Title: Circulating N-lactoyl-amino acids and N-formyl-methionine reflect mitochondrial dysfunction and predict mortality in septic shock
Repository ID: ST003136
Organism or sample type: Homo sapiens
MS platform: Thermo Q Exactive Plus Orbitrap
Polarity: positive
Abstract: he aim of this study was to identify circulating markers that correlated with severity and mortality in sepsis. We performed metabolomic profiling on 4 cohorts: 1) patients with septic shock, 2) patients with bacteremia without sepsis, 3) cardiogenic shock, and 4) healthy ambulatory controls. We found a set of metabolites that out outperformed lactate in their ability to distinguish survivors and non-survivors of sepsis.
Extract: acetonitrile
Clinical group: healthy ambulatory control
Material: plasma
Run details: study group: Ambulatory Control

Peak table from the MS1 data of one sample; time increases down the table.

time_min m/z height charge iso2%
5.49 624.748 1.4e5 - -
5.49 265.035 1.4e5 - -
5.49 687.725 1.3e5 - -
5.49 736.713 1.3e5 - -
5.49 263.002 1.2e5 - -
5.49 588.750 1.2e5 - -
5.49 572.760 1.2e5 - -
5.49 222.899 1.2e5 - -
5.49 454.832 1.2e5 - -
5.49 308.849 1.0e5 - -
5.49 637.739 1.0e5 - -
5.49 728.798 9.8e4 - -
5.49 552.808 9.7e4 - -
5.49 708.692 9.2e4 - -
5.49 514.832 8.9e4 - -
5.51 138.919 6.0e5 - -
5.51 132.066 5.5e5 - -
5.51 434.867 4.4e5 - -
5.51 756.838 3.8e5 - -
5.51 822.778 3.3e5 1 83
5.51 388.860 3.1e5 - -
5.51 512.874 2.9e5 - -
5.51 630.824 2.9e5 - -
5.51 336.871 2.8e5 - -
5.51 864.711 2.7e5 - -
5.51 376.825 2.4e5 - -
5.51 207.977 2.4e5 - -
5.51 220.941 1.8e5 - -
5.51 474.802 1.7e5 - -
5.51 140.942 1.7e5 - -
5.51 236.903 1.6e5 - -
5.51 86.909 1.4e5 - -
5.51 514.872 1.2e5 - -
5.51 123.920 1.2e5 - -
5.51 920.756 1.1e5 - -
5.51 178.865 1.1e5 - -
5.51 180.878 1.1e5 - -
5.51 670.759 1.1e5 - -
5.51 856.812 1.1e5 - -
5.51 83.222 1.0e5 - -
5.51 315.879 9.6e4 - -
5.51 617.771 8.9e4 - -
5.51 446.933 8.0e4 - -
5.51 735.716 7.7e4 - -
5.51 634.783 7.7e4 - -
5.53 562.882 7.3e5 - -
5.53 224.943 7.0e5 - -
5.53 690.897 6.7e5 - -
5.53 401.855 6.4e5 - -
5.53 592.921 6.2e5 - -
5.53 491.934 6.1e5 - -
5.53 292.970 6.0e5 - -
5.53 390.947 5.8e5 - -
5.53 221.933 5.2e5 - -
5.53 461.895 4.9e5 - -
5.53 719.924 4.5e5 - -
5.53 77.927 4.4e5 - -
5.53 297.978 4.3e5 - -
5.53 395.955 4.3e5 - -
5.53 306.889 4.2e5 - -
5.53 499.832 4.2e5 - -
5.53 406.863 3.7e5 - -
5.53 502.842 3.7e5 - -
5.53 692.897 3.6e5 - -
5.53 494.944 3.5e5 - -
5.53 398.965 3.2e5 - -
5.53 321.908 2.9e5 - -
5.53 300.988 2.7e5 - -
5.53 591.909 2.7e5 - -
5.53 586.900 2.7e5 - -
5.53 368.926 2.6e5 - -
5.53 366.911 2.6e5 - -
5.53 600.819 2.5e5 - -
5.53 138.933 2.4e5 - -
5.53 594.920 2.4e5 - -
5.53 716.913 2.4e5 - -
5.53 420.897 2.3e5 - -
5.53 562.862 2.2e5 - -
5.53 753.827 2.2e5 - -
5.53 403.853 2.1e5 - -
5.53 226.941 2.1e5 - -
5.53 363.900 2.0e5 - -
5.53 960.692 2.0e5 - -
5.53 348.956 1.9e5 - -
5.53 172.973 1.9e5 - -
5.53 758.837 1.8e5 - -
5.53 504.840 1.8e5 - -
5.53 854.814 1.7e5 - -
5.53 362.855 1.7e5 - -
5.53 695.784 1.7e5 - -
5.53 114.893 1.7e5 - -
5.53 365.916 1.6e5 - -
5.53 755.828 1.6e5 - -
5.53 559.853 1.6e5 - -
5.53 700.796 1.5e5 - -
5.53 345.946 1.5e5 - -
5.53 564.881 1.4e5 - -
5.53 793.763 1.4e5 - -
5.53 79.990 1.4e5 - -
5.53 464.887 1.3e5 - -
5.53 662.817 1.3e5 - -
5.53 515.863 1.3e5 - -
5.53 662.859 1.3e5 - -
5.53 788.872 1.2e5 - -
5.53 417.887 1.2e5 - -
5.53 798.772 1.1e5 - -
5.53 686.876 1.0e5 - -
5.53 657.829 9.5e4 - -
5.53 121.916 8.7e4 - -
5.53 501.812 7.7e4 - -
5.53 501.830 7.2e4 - -
5.53 79.925 7.0e4 - -
5.53 609.717 5.7e4 - -
5.55 194.905 5.6e5 - -
5.55 176.869 5.3e5 - -
5.55 84.911 4.0e5 - -
5.55 324.918 3.8e5 - -
5.55 698.796 2.8e5 - -
5.55 136.958 2.6e5 - -
5.55 796.773 2.2e5 - -
5.55 303.879 2.1e5 - -
5.55 94.926 2.0e5 - -
5.55 518.874 2.0e5 - -
5.55 124.923 1.8e5 - -
5.55 432.851 1.8e5 - -
5.55 94.933 1.7e5 - -
5.55 597.809 1.6e5 - -
5.55 406.845 1.4e5 - -
5.55 602.818 1.1e5 - -
5.55 504.822 1.1e5 - -
5.55 276.868 1.0e5 - -
5.55 851.804 9.8e4 - -
5.55 533.848 9.3e4 - -
5.55 182.888 9.2e4 - -
5.55 528.770 7.4e4 - -
5.55 176.902 7.4e4 - -
5.55 574.739 7.3e4 - -
5.55 473.789 6.9e4 - -
5.55 94.934 6.5e4 - -
5.57 246.004 6.8e5 - -
5.57 308.984 6.0e5 - -
5.57 403.942 5.0e5 - -
5.57 213.005 4.1e5 - -
5.57 343.981 3.5e5 - -
5.57 136.949 3.5e5 - -
5.57 338.002 3.3e5 - -
5.57 155.041 3.3e5 - -
5.57 373.832 3.2e5 - -
5.57 307.963 3.0e5 - -
5.57 109.917 2.9e5 - -
5.57 245.944 2.7e5 - -
5.57 406.961 2.6e5 - -
5.57 136.930 2.2e5 - -
5.57 179.877 2.0e5 - -
5.57 234.936 1.2e5 - -
5.57 441.957 1.1e5 - -
5.57 239.917 8.1e4 - -
5.57 94.925 8.0e4 - -
5.57 176.954 8.0e4 - -
5.57 531.829 7.9e4 - -
5.57 434.849 7.8e4 - -
5.59 570.781 4.3e5 - -
5.59 176.883 4.2e5 - -
5.59 121.923 3.2e5 - -
5.59 630.802 3.0e5 - -
5.59 136.993 2.5e5 - -
5.59 98.926 1.7e5 - -
5.59 176.886 1.6e5 - -
5.59 390.858 1.0e5 - -
5.61 332.816 4.3e5 - -
5.61 668.735 3.5e5 - -
5.61 630.780 3.4e5 - -
5.61 608.718 2.8e5 - -
5.61 474.783 2.7e5 - -
5.61 632.759 2.3e5 - -
5.61 136.928 1.8e5 - -
5.61 414.762 1.6e5 - -
5.61 534.805 1.3e5 - -
5.61 670.716 1.3e5 - -
5.61 227.949 1.3e5 - -
5.61 634.761 1.3e5 - -
5.61 140.918 1.2e5 - -
5.61 375.830 1.0e5 - -
5.61 128.107 8.8e4 - -
5.63 178.951 4.4e5 - -
5.63 376.787 4.2e5 - -
5.63 412.764 3.8e5 - -
5.63 210.122 2.7e5 - -
5.63 376.806 2.6e5 - -
5.63 288.074 2.5e5 - -
5.63 474.764 2.5e5 - -
5.63 370.753 1.5e5 - -
5.63 326.030 1.5e5 - -
5.63 251.019 1.3e5 - -
5.63 294.094 1.2e5 - -
5.63 476.762 1.1e5 - -
5.63 372.751 9.2e4 - -
5.63 124.039 4.8e4 - -
5.65 276.831 6.8e5 - -
5.65 361.173 5.4e5 - -
